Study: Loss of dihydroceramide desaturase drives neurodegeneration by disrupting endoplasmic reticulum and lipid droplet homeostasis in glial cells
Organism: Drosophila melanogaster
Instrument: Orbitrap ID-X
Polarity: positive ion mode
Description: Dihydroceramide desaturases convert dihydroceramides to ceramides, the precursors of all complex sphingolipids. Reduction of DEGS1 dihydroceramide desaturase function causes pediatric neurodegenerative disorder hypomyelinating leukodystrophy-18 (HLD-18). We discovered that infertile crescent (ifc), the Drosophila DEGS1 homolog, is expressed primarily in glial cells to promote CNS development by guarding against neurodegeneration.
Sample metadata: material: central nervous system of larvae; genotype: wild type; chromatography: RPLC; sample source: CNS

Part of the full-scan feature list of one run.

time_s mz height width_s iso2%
961 700.528 1.4e6 5 -
961 803.627 1.4e6 6 -
961 817.642 1.2e6 6 18
961 1454.017 1.1e6 6 41
961 761.580 8.4e5 6 10
964 662.535 9.0e5 5 -
964 531.408 5.5e5 3 -
966 760.486 6.7e5 15 14
966 690.567 3.9e5 5 14
969 726.588 2.1e6 5 11
972 742.538 3.9e7 6 12
972 772.585 1.1e6 6 14
972 829.643 7.0e5 6 -
972 593.497 4.6e5 6 -
973 764.520 3.1e6 8 11
973 1484.067 1.5e6 5 44
973 592.494 1.0e6 6 -
973 745.547 7.8e5 6 3
973 601.519 6.1e5 6 -
973 843.658 5.4e5 6 -
974 620.525 8.3e5 6 -
974 786.502 6.9e5 9 14
979 687.544 2.0e6 6 9
979 752.603 1.4e6 5 12
980 534.501 3.9e5 30 -
982 704.522 9.8e5 6 -
987 742.538 2.4e7 7 12
987 734.569 3.9e6 7 11
987 764.520 2.6e6 7 12
987 601.519 4.4e5 6 -
987 829.642 4.2e5 7 14
987 843.658 3.4e5 7 -
987 1484.067 7.4e5 5 46
987 786.502 6.3e5 8 15
990 682.562 2.8e6 5 12
990 710.593 1.1e6 5 12
990 752.640 3.6e5 5 13
991 618.509 4.5e5 5 9
991 646.541 4.2e5 5 11
993 730.538 7.4e5 6 -
996 782.566 6.7e6 6 9
996 867.544 7.0e5 8 -
996 783.068 4.5e5 6 -
996 958.530 4.1e5 8 -
997 760.584 1.0e8 6 12
997 804.622 1.3e6 6 -
997 819.641 6.5e5 6 -
997 676.527 5.4e5 5 12
997 798.540 5.3e5 6 -
997 847.689 5.1e5 6 15
997 861.705 3.7e5 6 -
997 606.509 7.4e5 5 10
998 818.638 1.1e6 6 -
998 805.625 7.3e5 6 -
998 868.547 4.0e5 9 -
998 850.554 3.5e5 9 -
999 518.493 7.6e5 6 10
999 924.269 6.6e5 5 64
1000 708.577 1.6e6 6 13
1002 736.609 6.3e5 6 13
1005 790.559 4.8e6 7 15
1005 550.629 9.4e5 14 -
1005 812.541 9.3e5 7 -
1007 830.638 3.5e5 6 -
1008 786.600 2.6e7 8 13
1008 808.582 1.6e6 7 13
1008 692.522 1.2e6 6 10
1008 1222.846 2.2e6 5 -
1008 551.632 3.9e5 12 -
1009 1194.816 2.3e6 5 34
1010 1223.851 1.8e6 6 -
1010 1221.828 7.3e5 6 -
1010 1235.843 4.2e5 6 44
1012 689.559 1.0e7 6 11
1012 711.541 1.6e6 5 10
1012 733.523 4.8e5 5 9
1014 638.535 2.9e6 5 8
1014 666.567 2.0e6 4 10
1014 702.543 9.2e5 6 10
1014 708.614 8.2e5 5 12
1014 632.525 6.4e5 7 12
1014 643.491 4.1e5 6 -
1014 722.629 3.4e5 4 12
1015 1407.088 3.9e5 4 45
1016 830.638 5.6e5 7 15
1017 719.571 3.4e5 4 -
1018 756.493 3.8e5 8 -
1018 718.537 1.2e8 6 11
1018 1436.067 9.3e6 5 46
1018 740.520 4.8e6 9 10
1018 577.519 3.3e6 6 10
1018 805.642 1.8e6 7 13
1018 763.595 1.5e6 6 13
1018 819.658 1.5e6 6 -
1018 732.553 3.7e5 8 -
1018 1458.550 3.4e5 6 -
1018 759.573 3.3e5 10 -
1019 1458.048 1.5e6 6 45
1019 774.600 6.4e5 7 25
1019 820.661 6.9e5 6 -
